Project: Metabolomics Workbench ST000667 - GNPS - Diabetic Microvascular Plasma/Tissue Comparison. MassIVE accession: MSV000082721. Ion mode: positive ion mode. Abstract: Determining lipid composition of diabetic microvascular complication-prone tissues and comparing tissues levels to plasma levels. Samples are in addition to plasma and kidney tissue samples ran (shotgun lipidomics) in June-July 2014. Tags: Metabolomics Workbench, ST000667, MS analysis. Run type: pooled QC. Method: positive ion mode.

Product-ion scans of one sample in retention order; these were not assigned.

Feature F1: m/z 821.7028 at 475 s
# Ion m/z	abundance
252.269	13
264.268	28
282.281	17
600.590	7
600.609	11
612.602	37
614.621	22
622.604	11
623.608	9
623.630	6
624.614	41
630.610	50
640.600	5
641.608	5
641.629	22
642.623	89
762.626	7
792.662	54
803.663	5
804.678	100

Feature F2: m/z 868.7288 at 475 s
# Ion m/z	abundance
59.063	11
184.073	27
264.267	12
612.602	13
630.613	47
648.623	7
792.664	100
810.675	26
865.914	3

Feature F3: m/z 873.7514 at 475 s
# Ion m/z	abundance
184.073	17
264.268	3
612.601	3
630.609	4
687.624	9
688.624	85
792.664	9
815.695	100
868.696	5
873.739	31

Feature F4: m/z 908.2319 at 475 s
# Ion m/z	abundance
73.047	1
223.059	1
266.997	3
281.050	6
297.079	6
299.063	2
341.015	7
355.066	23
359.028	2
371.100	23
373.073	1
415.032	2
429.088	12
445.112	17
447.106	1
490.359	1
503.104	3
519.147	2
521.111	1
848.589	1
854.717	1
908.230	100

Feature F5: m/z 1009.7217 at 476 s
# Ion m/z	abundance
184.072	12
815.689	100
1009.712	21

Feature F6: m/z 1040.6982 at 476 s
# Ion m/z	abundance
846.677	2
857.628	12
920.578	1
981.634	13
1040.698	100

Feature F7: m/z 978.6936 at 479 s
# Ion m/z	abundance
195.037	21
264.268	4
586.587	5
604.602	11
622.603	1
766.646	32
784.655	13
831.650	1
838.669	2
920.673	2
920.699	5
920.726	2
978.686	100

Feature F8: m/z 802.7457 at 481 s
# Ion m/z	abundance
184.074	69
185.077	9
604.598	4
622.608	65
640.619	100
661.600	22
767.652	4
784.662	5
785.662	4

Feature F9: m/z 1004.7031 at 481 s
# Ion m/z	abundance
116.969	2
184.072	1
195.036	20
264.266	1
612.605	2
616.563	1
630.615	12
792.664	33
810.669	18
830.665	2
969.729	3
1004.694	100

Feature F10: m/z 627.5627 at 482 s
# Ion m/z	abundance
59.062	20
123.116	10
293.225	26
311.235	44
328.260	14
353.264	100
353.296	7
354.272	78
355.284	86
356.286	69
356.307	9
381.327	11
382.297	26
384.322	29
410.334	18
521.446	8
522.436	17
522.453	29
549.485	6
550.482	72
550.502	22
609.518	6

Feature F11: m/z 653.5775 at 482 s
# Ion m/z	abundance
59.063	23
237.224	1
252.266	1
264.270	3
265.268	2
353.267	4
354.273	5
380.288	1
381.299	15
382.301	20
410.335	1
519.446	1
520.448	1
547.467	2
548.473	13
576.508	5
617.604	4
635.614	11
636.523	1
653.568	100

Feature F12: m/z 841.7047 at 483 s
# Ion m/z	abundance
125.000	1
184.072	22
195.038	3
264.264	2
265.274	2
642.623	2
643.613	6
645.652	1
660.620	2
661.623	8
806.685	2
823.678	24
841.706	100

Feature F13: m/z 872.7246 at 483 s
# Ion m/z	abundance
59.063	5
616.602	3
634.611	4
651.644	2
652.643	3
675.639	2
687.624	52
693.658	3
796.660	5
814.677	2
814.716	2
872.731	100

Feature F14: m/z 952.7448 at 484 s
# Ion m/z	abundance
184.072	7
702.519	4
758.580	6
849.551	8
892.559	5
894.690	100
932.626	3
952.751	33

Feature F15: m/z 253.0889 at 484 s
# Ion m/z	abundance
59.063	40
88.938	4
116.968	76
134.977	5
152.990	4
195.036	100
253.086	7

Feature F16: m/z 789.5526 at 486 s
# Ion m/z	abundance
116.970	7
184.073	18
195.036	74
266.283	6
285.297	8
339.293	5
340.354	11
591.606	11
592.571	11
604.535	42
606.610	5
607.613	53
608.620	47
609.623	62
610.572	11
624.639	8
625.633	49
626.630	79
627.630	100
647.595	6
648.593	74
789.557	20

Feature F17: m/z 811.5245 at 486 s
# Ion m/z	abundance
262.251	15
263.256	8
613.609	9
630.616	9
631.618	35
649.628	4
792.664	12
793.667	100

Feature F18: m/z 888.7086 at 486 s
# Ion m/z	abundance
184.073	11
253.088	3
830.655	100
888.707	21

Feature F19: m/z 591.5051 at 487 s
# Ion m/z	abundance
59.062	24
195.048	4
427.007	9
533.348	100

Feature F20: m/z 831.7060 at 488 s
# Ion m/z	abundance
184.073	98
185.077	14
616.599	8
633.625	8
633.658	4
634.587	8
634.632	33
649.629	7
650.627	12
651.638	48
652.648	54
667.519	4
668.644	14
669.650	53
796.663	26
808.655	4
813.692	6
814.694	100
828.996	7

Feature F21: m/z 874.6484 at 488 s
# Ion m/z	abundance
184.073	10
689.639	100
815.690	4
816.696	50
874.644	57

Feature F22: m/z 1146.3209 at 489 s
# Ion m/z	abundance
266.998	1
281.050	3
299.063	1
341.017	3
355.068	13
359.025	1
371.099	12
415.035	2
429.089	12
445.116	9
503.098	4
519.128	1
519.148	1
577.124	1
593.161	1
651.140	2
689.624	1
689.648	3
816.690	1
836.155	1
1111.279	11
1146.312	100

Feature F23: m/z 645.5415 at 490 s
# Ion m/z	abundance
109.102	1
135.118	1
161.132	1
171.114	1
185.136	1
187.145	1
189.165	2
203.179	4
245.218	1
259.243	3
265.259	1
265.272	2
269.224	3
287.236	17
341.305	23
361.282	3
627.521	6
627.631	1
645.536	100

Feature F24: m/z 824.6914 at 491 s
# Ion m/z	abundance
264.266	18
278.282	4
626.617	14
644.627	48
662.639	6
806.679	100
824.688	51

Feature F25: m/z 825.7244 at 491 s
# Ion m/z	abundance
264.267	11
265.270	6
627.622	9
644.631	4
645.631	38
663.642	4
807.682	100

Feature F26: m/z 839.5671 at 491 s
# Ion m/z	abundance
184.070	7
264.267	3
632.639	5
648.640	5
654.616	12
655.611	42
656.615	52
658.644	3
659.645	12
677.646	4
778.608	3
779.600	47
780.605	100
815.686	12
816.678	5
837.671	15
837.691	4

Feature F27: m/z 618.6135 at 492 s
# Ion m/z	abundance
252.270	4
264.269	53
282.282	10
354.371	2
588.609	2
600.594	10
616.640	3
618.612	100

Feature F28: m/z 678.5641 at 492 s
# Ion m/z	abundance
237.221	1
263.238	3
379.285	9
381.299	35
407.313	39
409.325	1
573.481	40
601.517	5
661.534	6
678.560	100

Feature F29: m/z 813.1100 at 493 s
# Ion m/z	abundance
264.268	9
265.270	7
282.276	6
368.386	3
614.619	4
620.620	4
631.620	6
632.627	83
634.639	5
649.631	4
650.638	100
794.668	6

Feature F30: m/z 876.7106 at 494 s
# Ion m/z	abundance
184.072	8
689.638	6
690.640	17
691.643	74
818.653	100
